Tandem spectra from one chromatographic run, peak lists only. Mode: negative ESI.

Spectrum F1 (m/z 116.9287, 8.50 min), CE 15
101.9296:13% / 99.9296:27% / 99.9258:100%
77.4013:21%

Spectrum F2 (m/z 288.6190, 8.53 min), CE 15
246.0890:63% / 232.8287:58% / 100.9329:39%
96.9603:68% / 79.9577:100% / 57.9479:76%

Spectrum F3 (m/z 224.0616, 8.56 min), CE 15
109.0291:100% / 96.9572:73%

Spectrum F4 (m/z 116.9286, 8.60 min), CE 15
116.9286:10% / 112.9745:7% / 109.0022:8%
99.9259:100% / 86.8659:8% / 58.0094:18%

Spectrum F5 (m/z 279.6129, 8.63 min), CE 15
247.3120:62% / 215.7844:69% / 197.0219:52%
162.9083:86% / 145.9137:100% / 109.0405:69%
50.0289:79%

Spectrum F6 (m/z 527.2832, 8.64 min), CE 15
527.2784:76% / 374.8052:74% / 325.1835:57%
300.8102:62% / 210.8472:50% / 176.8615:50%
150.9128:100% / 121.9027:55% / 98.9339:50%
96.9603:62%

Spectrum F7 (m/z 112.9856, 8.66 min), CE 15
110.9481:64% / 99.9276:77% / 88.1256:68%
73.0142:100%

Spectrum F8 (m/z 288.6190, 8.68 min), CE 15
269.3242:26% / 168.9962:65% / 162.8898:35%
160.9021:50% / 113.9432:54% / 96.9603:100%

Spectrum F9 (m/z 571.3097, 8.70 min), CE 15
510.2122:100% / 509.2118:96% / 509.2029:98%
480.2084:50% / 479.1912:57% / 465.1739:40%
373.2159:41% / 339.7682:48% / 287.9492:53%
148.9998:51%

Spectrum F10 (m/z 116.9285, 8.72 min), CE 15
116.9296:81% / 101.9297:18% / 99.9268:100%
93.0462:20% / 78.8991:27%

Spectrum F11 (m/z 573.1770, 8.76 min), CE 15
573.1793:100% / 510.5611:6% / 510.2201:13%
509.2225:8% / 509.2089:26% / 492.0694:8%
479.1927:16% / 329.1917:12% / 183.9378:5%
179.0120:8%

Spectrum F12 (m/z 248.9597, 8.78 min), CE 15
205.1397:30% / 203.9584:98% / 160.8936:46%
99.9277:100%

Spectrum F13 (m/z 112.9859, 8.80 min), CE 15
99.9274:50% / 99.9235:100% / 97.9355:27%
89.0839:22% / 78.9011:28%

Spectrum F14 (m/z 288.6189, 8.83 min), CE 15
288.6165:100% / 190.0277:100% / 127.9544:83%
100.9353:77%

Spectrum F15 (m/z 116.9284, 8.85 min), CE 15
116.9282:62% / 99.9263:100% / 99.9209:16%
94.0985:14% / 67.0271:13% / 63.0209:14%
61.8851:24%

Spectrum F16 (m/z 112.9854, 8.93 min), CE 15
99.9264:82% / 99.8939:100% / 94.0742:81%
87.0236:32% / 86.1093:44% / 77.9282:93%
67.9389:40%

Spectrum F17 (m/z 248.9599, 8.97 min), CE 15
138.6410:100%

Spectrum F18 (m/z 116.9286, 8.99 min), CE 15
116.9263:38% / 111.1390:54% / 110.8998:20%
101.9297:15% / 101.0742:22% / 100.9261:21%
99.9267:100% / 99.9238:32% / 77.9602:19%
59.9755:23%

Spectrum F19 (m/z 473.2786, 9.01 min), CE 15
473.2814:100% / 458.2532:7% / 457.2534:7%
365.0449:6% / 205.1596:9% / 205.1475:6%
188.9345:6% / 170.0721:9% / 95.0126:7%
87.0085:5%

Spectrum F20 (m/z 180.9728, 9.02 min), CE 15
162.9817:19% / 161.9070:38% / 161.8947:100%
91.8300:26%

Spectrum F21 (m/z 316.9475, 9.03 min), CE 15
301.0909:86% / 226.8661:61% / 211.0596:54%
202.9977:71% / 199.8515:54% / 168.9878:100%
116.9286:61% / 112.9867:57% / 99.9254:59%

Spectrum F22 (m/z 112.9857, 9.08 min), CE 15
99.9864:18% / 99.9259:100% / 94.8085:27%
86.4479:17% / 60.8022:17%

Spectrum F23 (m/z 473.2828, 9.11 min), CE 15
473.2809:100% / 457.2491:12% / 426.9026:7%
387.2051:6% / 205.1627:12% / 191.9318:12%
179.0533:7% / 170.0771:8% / 113.0267:5%
97.0043:6%

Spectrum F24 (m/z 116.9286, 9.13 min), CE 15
116.9276:25% / 99.9263:100% / 89.0373:8%
50.0431:7%

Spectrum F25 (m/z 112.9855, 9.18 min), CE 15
106.1394:11% / 105.1070:22% / 99.9256:100%

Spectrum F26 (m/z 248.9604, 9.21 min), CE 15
208.0093:53% / 206.1607:27% / 205.1581:100%
162.8733:23% / 148.9012:27% / 135.0425:32%

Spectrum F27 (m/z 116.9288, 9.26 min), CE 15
116.9285:62% / 99.9254:100% / 83.9748:53%
82.9483:32% / 77.9454:25% / 76.0342:21%
75.9017:20% / 73.9353:26% / 66.8867:22%
56.9195:41%

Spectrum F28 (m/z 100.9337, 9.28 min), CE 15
100.9334:39% / 83.9328:64% / 62.0506:100%

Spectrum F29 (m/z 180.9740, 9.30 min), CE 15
170.0409:100% / 147.8906:55% / 100.9257:67%

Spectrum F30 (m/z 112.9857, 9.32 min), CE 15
106.8753:13% / 99.9267:100% / 99.0858:23%
98.0676:11% / 95.1218:9% / 78.0423:24%
76.0001:12% / 58.0689:11% / 55.0300:9%
50.0707:11%

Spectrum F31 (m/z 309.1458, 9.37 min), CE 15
309.1476:3% / 223.0359:5% / 206.1630:10%
205.1593:100% / 189.1299:3% / 183.0075:2%
93.0346:13%

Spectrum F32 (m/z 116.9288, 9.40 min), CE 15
116.9306:62% / 116.9268:21% / 108.8924:26%
101.9245:17% / 100.9817:19% / 100.9247:28%
99.9258:100%

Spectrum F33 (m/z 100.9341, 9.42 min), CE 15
99.9270:100%

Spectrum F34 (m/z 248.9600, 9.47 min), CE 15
233.8403:77% / 181.0482:60% / 164.0709:70%
159.0305:100% / 147.8924:57% / 104.0317:65%
97.8928:83%

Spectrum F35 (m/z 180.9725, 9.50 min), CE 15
123.5740:100% / 119.0485:94%

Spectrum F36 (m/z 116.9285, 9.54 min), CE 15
116.9287:37% / 103.1393:11% / 100.9244:12%
99.9261:100% / 84.1103:5% / 77.0533:8%
64.9922:6%

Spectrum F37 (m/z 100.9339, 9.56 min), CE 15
100.1463:100%

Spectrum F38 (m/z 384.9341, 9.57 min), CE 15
272.7988:41% / 256.1003:52% / 248.8433:35%
211.9753:41% / 180.9735:55% / 116.9276:100%
115.9217:49% / 112.9851:75% / 92.9042:51%
89.0269:41%

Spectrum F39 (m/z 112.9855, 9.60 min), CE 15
99.9264:100% / 97.9302:12% / 92.9703:20%
90.9015:15% / 88.8730:30% / 80.0665:11%
72.0243:18% / 68.9828:10%

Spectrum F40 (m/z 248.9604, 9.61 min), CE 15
234.1115:46% / 177.8995:26% / 159.8900:31%
151.0394:57% / 146.0232:31% / 139.0441:39%
130.9433:41% / 123.9991:39% / 113.9905:100%
99.9233:31%

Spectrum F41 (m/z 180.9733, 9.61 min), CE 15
166.8632:44% / 119.0493:90% / 100.2687:100%
83.0147:46%

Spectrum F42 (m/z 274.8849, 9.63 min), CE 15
215.1319:44% / 199.8517:28% / 194.0837:58%
189.9728:60% / 176.9997:18% / 145.0622:34%
138.9101:100% / 136.9377:35% / 121.9553:28%
116.9287:32%

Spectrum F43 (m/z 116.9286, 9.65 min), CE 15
116.9283:100% / 101.9268:25% / 100.9263:38%
99.9267:42% / 92.8628:11% / 90.8993:8%
84.9614:11% / 84.9440:9% / 59.0170:10%
50.9368:21%

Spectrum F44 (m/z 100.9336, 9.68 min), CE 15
99.9261:100%

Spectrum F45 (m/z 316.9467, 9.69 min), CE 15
299.0517:24% / 297.0076:31% / 272.2303:24%
248.0580:40% / 161.1299:40% / 116.9288:58%
112.9869:100%

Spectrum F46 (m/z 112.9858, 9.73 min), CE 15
110.9511:19% / 105.0269:20% / 100.0909:40%
100.0699:22% / 99.9271:100% / 72.9321:71%
72.0863:28% / 61.0198:16%

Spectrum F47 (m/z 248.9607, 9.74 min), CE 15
121.0302:92% / 100.0479:100% / 56.4721:62%

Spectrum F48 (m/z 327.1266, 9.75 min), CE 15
299.2659:60% / 299.2529:100% / 293.7959:34%
212.2124:47% / 184.0147:42% / 153.1259:37%
119.0518:36% / 116.9304:96% / 100.9333:60%
99.9259:92%

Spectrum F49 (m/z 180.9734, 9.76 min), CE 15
115.9221:71% / 109.0146:100% / 65.7566:62%

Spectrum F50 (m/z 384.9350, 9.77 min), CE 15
351.1995:87% / 320.2595:48% / 316.7802:70%
225.9098:74% / 206.8977:98% / 196.8615:91%
152.0625:48% / 138.9131:100% / 109.9360:57%
75.0071:57%

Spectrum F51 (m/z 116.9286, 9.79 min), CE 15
116.9286:100% / 113.8718:13% / 109.0423:26%
100.0969:9% / 99.9262:32% / 88.8795:7%
85.8716:7%

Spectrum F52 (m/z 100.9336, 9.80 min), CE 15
101.4039:55% / 100.9317:87% / 99.9279:100%
99.9236:47%

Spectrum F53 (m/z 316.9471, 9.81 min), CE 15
257.0511:34% / 234.8414:27% / 194.9099:20%
188.1125:26% / 184.0625:28% / 117.9301:24%
116.9274:100% / 112.9864:49%

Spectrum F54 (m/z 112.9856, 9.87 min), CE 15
99.9386:60% / 99.9263:100% / 99.1338:22%
93.0103:36%

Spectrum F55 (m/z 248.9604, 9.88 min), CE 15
209.0432:38% / 148.9871:52% / 145.9403:100%
130.9436:100% / 130.0451:67% / 116.9303:60%

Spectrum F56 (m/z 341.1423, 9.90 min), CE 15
297.0754:42% / 295.2394:42% / 241.0800:63%
233.8311:46% / 228.0587:54% / 201.8479:78%
199.0061:41% / 185.0067:100% / 172.0109:46%
84.9405:47%

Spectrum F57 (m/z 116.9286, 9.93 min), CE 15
116.9291:9% / 104.1356:21% / 100.9245:26%
99.9258:100% / 87.1076:23% / 76.9044:17%
64.0610:25% / 63.9390:11%

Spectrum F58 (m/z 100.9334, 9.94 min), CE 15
100.9332:60% / 92.5584:74% / 83.9307:100%

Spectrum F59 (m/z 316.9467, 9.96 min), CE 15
253.9892:26% / 245.9790:31% / 215.0315:29%
193.0557:93% / 162.0654:46% / 148.9810:44%
148.9013:20% / 116.9287:23% / 112.9848:100%
98.8983:31%

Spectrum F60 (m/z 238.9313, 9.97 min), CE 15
215.0706:41% / 207.0358:33% / 194.9050:68%
167.0730:42% / 150.9145:40% / 132.9035:42%
116.9323:31% / 116.1355:31% / 115.9230:100%
112.0885:25%

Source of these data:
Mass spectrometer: Waters SYNAPT G2-S
